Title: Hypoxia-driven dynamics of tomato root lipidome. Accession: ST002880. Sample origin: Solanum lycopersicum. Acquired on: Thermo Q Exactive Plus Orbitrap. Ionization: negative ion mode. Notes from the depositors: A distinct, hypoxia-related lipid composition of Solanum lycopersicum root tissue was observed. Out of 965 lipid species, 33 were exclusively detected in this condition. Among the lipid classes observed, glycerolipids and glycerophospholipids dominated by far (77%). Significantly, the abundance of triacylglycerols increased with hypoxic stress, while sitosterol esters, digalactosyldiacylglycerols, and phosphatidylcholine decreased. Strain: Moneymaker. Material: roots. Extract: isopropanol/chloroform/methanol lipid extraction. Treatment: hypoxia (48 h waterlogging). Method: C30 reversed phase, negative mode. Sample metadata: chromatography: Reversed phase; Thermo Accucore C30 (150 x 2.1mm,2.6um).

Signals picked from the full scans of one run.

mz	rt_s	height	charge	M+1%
100.9245	262	3.7e5	-	-
114.9327	262	3.4e5	-	-
568.3620	262	8.6e4	1	34
418.8762	262	9.1e4	-	-
112.9448	263	5.6e4	-	-
118.9238	264	5.0e5	-	-
148.9379	264	6.6e4	-	-
133.9223	266	4.8e5	-	-
101.9323	266	3.4e5	-	-
244.8485	266	9.6e4	-	-
115.8785	266	9.0e4	-	-
144.8652	266	8.8e4	-	-
116.9237	266	5.7e4	-	-
417.8757	267	2.5e5	-	-
115.9154	267	8.1e4	-	-
100.9245	268	3.4e5	-	-
115.9234	268	9.0e4	-	-
113.0235	268	5.9e4	-	-
144.8663	269	7.3e4	-	-
100.9245	270	3.4e5	-	-
480.3096	270	1.1e5	1	31
115.9149	270	8.3e4	-	-
100.9245	273	3.6e5	-	-
112.9802	273	6.5e4	-	-
285.2435	273	5.8e4	-	-
113.0229	274	9.7e4	-	-
144.9793	274	9.4e4	-	-
115.9602	274	1.0e5	-	-
118.9313	274	6.2e4	-	-
116.9235	274	5.5e4	-	-
133.9223	275	4.9e5	-	-
100.9245	275	3.8e5	-	-
144.9167	275	9.6e4	-	-
112.9802	275	6.4e4	-	-
156.9799	276	2.9e5	-	-
117.9238	276	1.3e5	-	-
113.0238	276	5.7e4	-	-
115.9235	277	9.6e4	-	-
128.9272	277	6.0e4	-	-
193.9308	277	5.7e4	-	-
117.9177	278	4.1e5	-	-
144.9169	278	9.3e4	-	-
112.9809	278	6.7e4	-	-
116.9236	278	5.7e4	-	-
115.9151	279	8.9e4	-	-
113.0227	279	1.0e5	-	-
115.9591	279	9.3e4	-	-
398.1403	279	5.8e4	-	-
115.9233	280	9.5e4	-	-
112.9800	282	7.2e4	-	-
133.9223	284	4.8e5	-	-
114.9327	284	3.4e5	-	-
130.9277	284	2.4e5	-	-
779.4072	284	1.0e5	1	40
115.9594	284	9.0e4	-	-
115.9157	284	7.7e4	-	-
131.9144	285	3.3e5	1	7
117.9177	285	3.9e5	-	-
115.9154	287	8.1e4	-	-
133.9223	287	4.7e5	-	-
100.9245	287	3.8e5	-	-
114.9327	287	3.4e5	-	-
144.9167	287	9.6e4	-	-
115.9606	287	7.2e4	-	-
113.0238	287	6.8e4	-	-
113.0228	291	1.1e5	-	-
130.9277	291	2.4e5	-	-
115.9149	291	7.7e4	-	-
144.9169	292	9.0e4	-	-
117.9177	292	4.2e5	-	-
101.9323	292	3.9e5	-	-
112.9449	292	1.0e5	-	-
115.8786	292	1.0e5	-	-
144.8652	292	8.6e4	-	-
158.9091	292	6.2e4	-	-
130.9277	293	2.3e5	-	-
147.9200	293	1.4e5	-	-
115.9235	293	9.8e4	-	-
112.9875	293	7.2e4	-	-
158.9813	293	7.1e4	-	-
158.9674	293	5.8e4	-	-
349.2419	293	1.2e5	1	25
159.0401	294	6.3e4	-	-
114.9327	295	3.5e5	-	-
160.9728	295	3.1e5	-	-
101.9227	295	1.2e5	-	-
144.9167	295	1.0e5	-	-
226.9781	295	4.6e5	-	-
379.1583	295	2.1e5	1	20
160.9782	295	1.2e5	-	-
158.9679	295	8.1e4	-	-
158.9689	295	6.7e4	-	-
118.9314	295	6.1e4	-	-
128.9272	296	6.7e4	-	-
424.1561	296	5.0e5	1	32
117.9177	297	3.9e5	-	-
158.9897	297	7.8e4	-	-
113.0231	298	1.2e5	-	-
158.9825	298	5.6e4	-	-
538.1331	298	6.3e4	-	-
115.9133	299	6.1e4	-	-
115.9238	299	8.2e4	-	-
130.9277	300	2.1e5	-	-
313.2385	300	8.0e4	-	-
193.9307	301	5.7e4	-	-
144.9795	302	8.4e4	-	-
115.9603	302	8.3e4	-	-
130.9277	303	2.2e5	-	-
100.9245	304	3.9e5	-	-
144.9165	304	9.1e4	-	-
112.9802	304	7.3e4	-	-
194.0351	304	6.6e4	-	-
115.9159	305	5.8e4	-	-
386.1404	306	1.2e5	1	28
115.9234	306	9.4e4	-	-
144.9282	308	9.3e4	-	-
131.9144	308	3.3e5	-	-
661.3053	308	6.0e4	1	46
547.3278	308	5.5e4	-	-
128.9272	310	6.0e4	-	-
116.9237	310	5.6e4	-	-
117.9177	310	4.2e5	-	-
114.9327	310	3.5e5	-	-
265.1445	310	3.4e5	1	20
113.0227	310	1.0e5	-	-
115.9590	310	9.9e4	-	-
115.9151	310	9.4e4	-	-
112.9801	310	8.0e4	-	-
112.9809	310	6.0e4	-	-
615.3151	311	7.7e4	1	52
148.9379	311	7.1e4	-	-
112.9462	311	6.6e4	-	-
130.9277	313	2.2e5	-	-
115.8797	313	8.0e4	-	-
144.9166	313	9.5e4	-	-
115.9151	313	8.7e4	-	-
134.8935	315	3.8e5	-	-
115.9601	316	8.0e4	-	-
418.8762	316	8.5e4	-	-
117.9177	317	3.6e5	-	-
115.9150	317	8.5e4	-	-
112.9803	318	6.6e4	-	-
144.9799	318	6.0e4	-	-
116.9237	319	5.8e4	-	-
112.9805	320	5.8e4	-	-
144.9174	323	7.7e4	-	-
287.9036	323	6.4e4	-	-
163.8963	323	6.3e4	-	-
100.9245	326	3.8e5	-	-
115.8799	327	6.8e4	-	-
144.8671	327	6.8e4	-	-
133.9223	328	4.9e5	-	-
144.9163	328	9.3e4	-	-
144.9174	328	8.2e4	-	-
115.9155	328	8.2e4	-	-
335.9122	328	5.9e4	-	-
112.9803	329	6.2e4	-	-
133.9223	330	5.0e5	-	-
130.9277	331	2.3e5	-	-
112.9809	331	5.7e4	-	-
144.9782	333	7.9e4	1	14
213.9180	334	1.0e5	-	-
115.9236	334	9.2e4	-	-
144.8670	334	7.5e4	-	-
112.9462	334	5.9e4	-	-
133.9223	334	4.5e5	-	-
117.9177	334	3.6e5	-	-
115.9601	334	7.6e4	-	-
144.9792	335	7.5e4	1	15
115.9159	336	8.0e4	-	-
100.9245	337	3.2e5	-	-
115.8783	338	8.0e4	-	-
144.8650	338	7.7e4	-	-
112.9448	338	7.0e4	-	-
133.9223	340	5.0e5	-	-
130.9277	340	2.3e5	-	-
115.9593	340	8.3e4	-	-
144.9781	340	7.8e4	1	14
115.9152	340	7.4e4	-	-
112.9802	340	6.1e4	-	-
113.0229	341	9.2e4	-	-
100.9245	342	3.1e5	-	-
133.9223	343	4.8e5	-	-
133.9223	345	4.9e5	-	-
130.9277	345	2.3e5	-	-
115.9236	345	9.4e4	-	-
293.8698	345	7.3e4	-	-
144.9798	345	7.3e4	-	-
151.9878	345	6.2e4	-	-
116.9237	345	5.4e4	-	-
130.9277	349	2.1e5	-	-
115.8800	349	5.4e4	-	-
115.9599	350	8.7e4	-	-
115.9159	350	7.6e4	-	-
148.9379	350	6.4e4	-	-
112.9802	350	5.6e4	-	-
114.9327	350	3.5e5	-	-
100.9245	350	3.3e5	-	-
101.9400	350	1.8e5	-	-
115.9150	350	7.8e4	-	-
128.9272	350	6.5e4	-	-
299.2591	350	6.2e4	1	23
371.8858	350	6.1e4	-	-
115.8787	352	8.6e4	-	-
158.9093	354	6.0e4	-	-
158.9896	354	6.9e4	-	-
279.0721	355	1.2e5	-	-
112.9801	355	1.1e5	-	-
158.9808	355	6.2e4	-	-
131.9143	356	2.4e5	-	-
112.9461	356	1.0e5	-	-
158.9674	356	7.4e4	-	-
115.8797	356	7.0e4	-	-
113.0235	357	1.3e5	-	-
158.9813	358	7.4e4	-	-
356.1653	359	5.7e4	-	-
100.9245	360	2.6e5	-	-
112.9803	360	1.0e5	-	-
115.9152	360	6.5e4	-	-
115.9156	361	7.2e4	-	-
158.9818	361	6.0e4	-	-
113.0225	362	1.2e5	-	-
133.9223	363	4.6e5	-	-
117.9177	363	3.9e5	-	-
121.0281	363	1.6e5	-	-
130.9277	365	2.1e5	-	-
115.9598	365	8.6e4	-	-
133.9223	365	4.4e5	-	-
113.0233	365	1.5e5	-	-
146.9223	365	1.3e5	-	-
115.9236	365	7.3e4	-	-
159.0400	365	7.2e4	-	-
485.3484	365	6.4e4	1	35
158.9813	368	8.6e4	-	-
398.1614	368	7.5e4	1	24
255.2328	368	6.8e4	-	-
100.9245	368	2.7e5	-	-
514.1330	368	1.8e5	1	46
248.9602	368	1.2e5	-	-
158.9897	368	1.1e5	-	-
158.9676	368	8.6e4	-	-
384.1611	368	6.8e4	-	-
158.9687	368	6.7e4	-	-
193.9307	368	5.4e4	1	24
159.0377	370	6.1e4	-	-
130.9277	370	1.8e5	-	-
158.9814	370	8.0e4	-	-
158.9100	371	6.9e4	-	-
112.9452	371	1.2e5	-	-
112.9804	373	1.0e5	-	-
115.9149	373	6.7e4	-	-
113.0234	374	1.1e5	-	-
100.9245	375	3.1e5	-	-
114.9327	375	3.1e5	-	-
117.9177	376	3.7e5	-	-
131.9144	376	3.2e5	1	8
117.9238	376	1.2e5	-	-
115.9149	376	8.0e4	-	-
118.9314	376	7.2e4	-	-
100.9245	378	3.5e5	-	-
130.9277	378	2.2e5	-	-
113.0232	378	1.2e5	-	-
115.9594	378	8.4e4	-	-
144.9787	378	7.3e4	-	-
133.9223	379	4.9e5	-	-
499.3641	379	2.2e5	1	35
117.9177	380	3.7e5	-	-
115.9151	380	7.2e4	-	-
128.9272	380	6.1e4	-	-
163.9208	380	5.6e4	-	-
116.9237	382	5.6e4	-	-
115.8793	382	8.0e4	-	-
131.9143	383	2.5e5	-	-
117.9177	384	3.4e5	-	-
158.9675	384	5.6e4	-	-
596.3935	384	7.0e4	1	38
115.8797	384	6.7e4	-	-
113.0235	385	1.1e5	-	-
101.9226	386	8.5e4	-	-
158.9803	386	5.4e4	-	-
381.1739	386	2.8e5	1	20
158.9813	386	6.1e4	-	-
494.1590	386	5.6e4	-	-
540.1489	387	7.9e4	1	48
148.9379	388	6.4e4	-	-
117.9177	388	4.1e5	-	-
100.9245	388	3.4e5	-	-
130.9277	388	2.2e5	-	-
112.9801	388	9.5e4	-	-
144.9164	388	8.5e4	-	-
115.9153	388	8.5e4	-	-
117.9238	389	1.1e5	-	-
137.0232	389	5.9e4	-	-
133.9223	393	4.5e5	-	-
117.9177	393	3.5e5	-	-
114.9327	393	3.2e5	-	-
100.9245	393	3.0e5	-	-
173.9253	393	2.6e5	-	-
115.9152	393	8.4e4	-	-
213.9180	393	7.3e4	-	-
287.9036	393	6.0e4	-	-
113.0228	395	1.0e5	-	-
115.9592	395	8.4e4	-	-
114.9327	397	3.3e5	-	-
130.9277	397	2.1e5	-	-
133.9223	397	4.8e5	-	-
100.9245	397	3.3e5	-	-
508.3406	397	3.0e5	1	26
144.9167	397	8.7e4	-	-
112.9803	397	7.7e4	-	-
112.9808	397	5.8e4	-	-
257.9084	398	2.2e5	-	-
114.9327	400	3.7e5	-	-
131.9144	400	3.4e5	-	-
101.9227	400	1.2e5	-	-
115.9149	400	8.7e4	-	-
856.5343	400	8.7e4	-	-
112.9800	401	8.3e4	-	-
158.9808	401	5.9e4	-	-
117.9177	402	3.9e5	-	-
130.9277	402	2.5e5	-	-
213.9101	403	1.8e5	-	-
113.0225	403	1.3e5	-	-
115.9235	403	8.8e4	-	-
115.8799	403	7.0e4	-	-
116.9237	403	6.1e4	-	-
113.0238	403	9.1e4	-	-
115.9606	403	7.4e4	-	-
158.9813	403	6.1e4	-	-
112.9449	404	1.0e5	-	-
115.8786	404	9.0e4	-	-
158.9089	404	5.7e4	-	-
101.9323	405	3.5e5	-	-
130.9277	405	2.4e5	-	-
148.9177	405	1.1e5	-	-
703.5050	405	6.3e4	1	41
114.9327	406	3.1e5	-	-
112.9802	406	9.8e4	-	-
144.9173	406	7.3e4	-	-
100.9245	409	3.3e5	-	-
130.9277	409	2.5e5	-	-
114.9327	411	3.0e5	-	-
113.0228	411	1.3e5	-	-
115.9592	411	9.4e4	1	11
115.9234	411	8.1e4	-	-
119.9230	411	6.8e4	-	-
838.5241	411	6.7e4	1	56
112.9463	412	6.4e4	-	-
115.8800	412	5.9e4	-	-
117.9177	414	3.8e5	-	-
130.9277	414	2.2e5	-	-
112.9450	414	1.1e5	-	-
115.8785	414	8.5e4	-	-
144.9163	414	8.4e4	-	-
144.8654	414	8.1e4	-	-
414.1715	415	1.8e5	1	26
117.9238	415	1.2e5	-	-
112.9800	415	1.1e5	-	-
115.9149	415	7.8e4	-	-
309.2072	416	9.2e4	1	25
113.0238	416	9.2e4	-	-
115.9607	416	6.7e4	-	-
768.4820	416	5.7e4	-	-
144.9800	416	5.4e4	-	-
158.9819	416	6.6e4	-	-
465.3043	416	7.0e4	1	50
369.1737	417	1.1e5	-	-
158.9678	417	6.5e4	-	-
158.9674	418	6.0e4	-	-
101.9227	418	1.1e5	-	-
130.9277	418	2.3e5	-	-
112.9801	418	1.1e5	-	-
112.9458	418	1.0e5	-	-
158.9896	418	8.4e4	-	-
128.9272	418	6.4e4	-	-
114.9327	419	3.6e5	-	-
121.0281	419	1.6e5	-	-
101.9323	420	3.4e5	-	-
102.9305	420	1.0e5	-	-
115.9232	420	8.2e4	-	-
113.0240	420	7.5e4	-	-
116.9237	420	5.7e4	-	-
144.9167	421	7.7e4	-	-
112.9809	421	9.5e4	-	-
117.9177	424	3.8e5	-	-
145.0859	424	8.1e4	-	-
115.9151	424	7.8e4	-	-
113.0228	427	1.3e5	-	-
210.9158	427	9.1e4	-	-
115.9235	427	9.1e4	-	-
287.9035	427	5.4e4	-	-
130.9277	428	2.1e5	-	-
115.9607	430	5.6e4	-	-
133.9223	430	4.4e5	-	-
561.3794	431	2.7e5	1	33
115.9152	431	8.7e4	-	-
144.8651	431	7.1e4	-	-
607.3854	431	5.4e4	-	-
128.9272	431	1.0e5	-	-
144.9166	431	8.8e4	-	-
